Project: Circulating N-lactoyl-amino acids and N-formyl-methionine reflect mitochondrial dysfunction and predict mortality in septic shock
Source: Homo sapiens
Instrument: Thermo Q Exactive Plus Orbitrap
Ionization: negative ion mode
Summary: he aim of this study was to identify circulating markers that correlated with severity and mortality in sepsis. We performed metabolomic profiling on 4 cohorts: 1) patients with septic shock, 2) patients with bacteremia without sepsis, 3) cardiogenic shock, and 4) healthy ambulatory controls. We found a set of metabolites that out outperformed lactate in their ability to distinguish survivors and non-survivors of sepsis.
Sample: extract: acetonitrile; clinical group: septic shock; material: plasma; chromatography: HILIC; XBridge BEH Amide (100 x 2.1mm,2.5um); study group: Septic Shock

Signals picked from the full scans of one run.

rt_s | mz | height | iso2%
230 | 251.095 | 7.5e5 | 20
230 | 208.935 | 6.1e5 | -
230 | 539.251 | 4.7e5 | -
230 | 229.049 | 3.4e5 | -
230 | 210.932 | 2.4e5 | -
230 | 197.046 | 2.2e5 | -
230 | 354.072 | 2.1e5 | -
230 | 231.045 | 1.9e5 | -
230 | 100.023 | 1.7e5 | -
230 | 159.025 | 1.7e5 | -
230 | 229.120 | 1.5e5 | -
230 | 122.976 | 1.5e5 | -
230 | 250.098 | 1.4e5 | -
230 | 202.072 | 1.3e5 | -
230 | 448.161 | 1.0e5 | -
230 | 242.044 | 9.8e4 | -
230 | 482.230 | 9.5e4 | -
230 | 123.045 | 8.1e4 | -
230 | 146.051 | 7.5e4 | -
230 | 134.047 | 6.6e4 | -
230 | 87.020 | 6.5e4 | -
231 | 262.039 | 9.2e5 | -
231 | 135.895 | 6.2e5 | -
231 | 121.051 | 5.6e5 | -
231 | 116.929 | 5.6e5 | -
231 | 160.936 | 3.5e5 | -
231 | 220.971 | 3.4e5 | -
231 | 267.124 | 3.4e5 | -
231 | 272.105 | 2.8e5 | -
231 | 227.104 | 2.8e5 | -
231 | 137.892 | 2.5e5 | -
231 | 345.165 | 2.5e5 | -
231 | 213.017 | 2.4e5 | -
231 | 343.995 | 2.1e5 | -
231 | 219.037 | 1.7e5 | -
231 | 258.992 | 1.7e5 | -
231 | 162.843 | 1.6e5 | -
231 | 319.998 | 1.5e5 | -
231 | 239.129 | 1.3e5 | -
231 | 173.046 | 1.3e5 | -
231 | 344.050 | 1.3e5 | -
231 | 371.105 | 1.1e5 | -
231 | 195.906 | 8.8e4 | -
231 | 234.931 | 8.1e4 | -
231 | 401.183 | 7.4e4 | -
233 | 113.025 | 6.1e5 | -
233 | 315.042 | 5.6e5 | -
233 | 307.119 | 4.0e5 | -
233 | 545.253 | 3.9e5 | -
233 | 177.023 | 3.0e5 | -
233 | 132.900 | 3.0e5 | -
233 | 115.015 | 2.9e5 | -
233 | 537.235 | 2.7e5 | -
233 | 372.050 | 2.6e5 | -
233 | 181.001 | 2.5e5 | -
233 | 162.023 | 2.4e5 | -
233 | 267.074 | 2.4e5 | -
233 | 225.114 | 1.8e5 | -
233 | 159.103 | 1.6e5 | -
233 | 164.840 | 1.4e5 | -
233 | 303.052 | 1.4e5 | -
233 | 249.098 | 1.4e5 | -
233 | 222.968 | 1.3e5 | -
233 | 186.077 | 1.1e5 | -
233 | 349.034 | 1.1e5 | -
233 | 166.984 | 1.1e5 | -
233 | 238.913 | 1.0e5 | -
233 | 200.987 | 9.9e4 | -
233 | 332.077 | 9.7e4 | -
233 | 169.834 | 9.6e4 | -
233 | 201.008 | 9.3e4 | -
233 | 102.064 | 6.8e4 | -
233 | 251.946 | 6.4e4 | -
233 | 173.057 | 5.7e4 | -
234 | 96.970 | 7.5e5 | -
234 | 399.166 | 7.1e5 | -
234 | 269.051 | 5.9e5 | -
234 | 268.801 | 5.4e5 | -
234 | 150.887 | 5.2e5 | -
234 | 343.068 | 4.8e5 | -
234 | 201.027 | 4.1e5 | -
234 | 363.049 | 3.7e5 | -
234 | 266.804 | 3.3e5 | -
234 | 327.072 | 3.2e5 | -
234 | 172.019 | 3.0e5 | -
234 | 269.067 | 2.9e5 | -
234 | 158.021 | 2.7e5 | -
234 | 113.036 | 1.9e5 | -
234 | 147.024 | 1.9e5 | -
234 | 284.775 | 1.9e5 | -
234 | 212.840 | 1.9e5 | -
234 | 294.994 | 1.8e5 | -
234 | 300.182 | 1.8e5 | -
234 | 249.061 | 1.8e5 | -
234 | 276.978 | 1.8e5 | -
234 | 154.881 | 1.7e5 | -
234 | 268.055 | 1.6e5 | -
234 | 230.013 | 1.6e5 | -
234 | 379.044 | 1.6e5 | -
234 | 365.046 | 1.4e5 | -
234 | 627.376 | 1.4e5 | -
234 | 295.121 | 1.3e5 | -
234 | 191.074 | 1.3e5 | -
234 | 261.001 | 1.3e5 | -
234 | 263.096 | 1.2e5 | -
234 | 140.913 | 1.2e5 | -
234 | 277.110 | 1.1e5 | -
234 | 566.334 | 1.1e5 | -
234 | 245.115 | 1.1e5 | -
234 | 167.837 | 7.7e4 | -
234 | 278.975 | 7.0e4 | -
234 | 156.030 | 6.8e4 | -
234 | 226.049 | 6.3e4 | -
234 | 140.986 | 6.1e4 | -
234 | 166.861 | 5.4e4 | -
235 | 241.145 | 6.3e5 | -
235 | 87.045 | 6.1e5 | -
235 | 152.884 | 5.4e5 | -
235 | 261.088 | 5.2e5 | -
235 | 213.052 | 4.3e5 | -
235 | 270.798 | 3.7e5 | -
235 | 210.843 | 3.5e5 | -
235 | 235.073 | 3.5e5 | -
235 | 189.034 | 3.2e5 | -
235 | 208.846 | 2.8e5 | -
235 | 561.248 | 2.3e5 | -
235 | 286.772 | 1.3e5 | -
235 | 611.344 | 1.3e5 | -
235 | 272.795 | 1.2e5 | -
235 | 299.062 | 1.2e5 | -
235 | 476.183 | 1.0e5 | -
235 | 148.991 | 1.0e5 | -
235 | 282.778 | 9.2e4 | -
235 | 174.041 | 8.7e4 | -
235 | 155.046 | 8.6e4 | -
235 | 129.092 | 7.5e4 | -
235 | 386.716 | 7.3e4 | -
235 | 324.763 | 7.0e4 | -
235 | 226.817 | 6.9e4 | -
235 | 342.734 | 6.2e4 | -
235 | 224.819 | 5.1e4 | -
235 | 168.858 | 4.9e4 | -
235 | 166.081 | 4.9e4 | -
236 | 229.145 | 8.7e5 | -
236 | 325.081 | 7.2e5 | -
236 | 227.129 | 6.4e5 | -
236 | 195.088 | 2.3e5 | -
236 | 233.103 | 1.6e5 | -
236 | 328.757 | 1.3e5 | -
236 | 226.060 | 1.0e5 | -
236 | 321.064 | 9.5e4 | -
236 | 130.957 | 8.8e4 | -
238 | 211.048 | 8.0e5 | -
238 | 195.811 | 7.9e5 | -
238 | 172.098 | 5.1e5 | -
238 | 199.805 | 5.0e5 | -
238 | 184.062 | 3.6e5 | -
238 | 83.050 | 2.4e5 | -
238 | 143.035 | 1.9e5 | -
238 | 197.013 | 1.6e5 | -
238 | 273.092 | 1.6e5 | -
238 | 170.057 | 1.4e5 | -
238 | 326.760 | 1.4e5 | -
238 | 118.918 | 1.3e5 | -
238 | 171.041 | 1.2e5 | -
238 | 192.023 | 8.5e4 | -
238 | 158.003 | 7.7e4 | -
238 | 121.944 | 6.9e4 | -
238 | 459.892 | 6.2e4 | -
238 | 344.731 | 6.1e4 | -
238 | 116.072 | 4.9e4 | -
239 | 375.964 | 8.4e5 | -
239 | 160.062 | 8.1e5 | -
239 | 131.071 | 5.8e5 | -
239 | 232.976 | 3.6e5 | -
239 | 98.967 | 2.9e5 | -
239 | 236.057 | 2.5e5 | -
239 | 309.056 | 1.5e5 | -
239 | 173.004 | 1.1e5 | -
239 | 184.048 | 1.0e5 | -
239 | 180.013 | 9.0e4 | -
239 | 330.139 | 8.8e4 | -
239 | 78.919 | 8.6e4 | -
239 | 80.917 | 7.9e4 | -
239 | 138.020 | 5.1e4 | -
239 | 170.833 | 4.7e4 | -
239 | 329.153 | 4.5e4 | -
240 | 252.979 | 1.6e5 | -
240 | 178.018 | 6.9e4 | -
240 | 223.040 | 6.5e4 | -
240 | 228.028 | 5.6e4 | -
241 | 187.073 | 7.2e5 | -
241 | 249.008 | 4.2e5 | -
241 | 282.990 | 2.6e5 | -
241 | 273.108 | 2.5e5 | -
241 | 209.013 | 1.4e5 | -
241 | 215.068 | 1.4e5 | -
241 | 119.017 | 1.1e5 | -
241 | 397.127 | 7.4e4 | -
241 | 127.001 | 7.2e4 | -
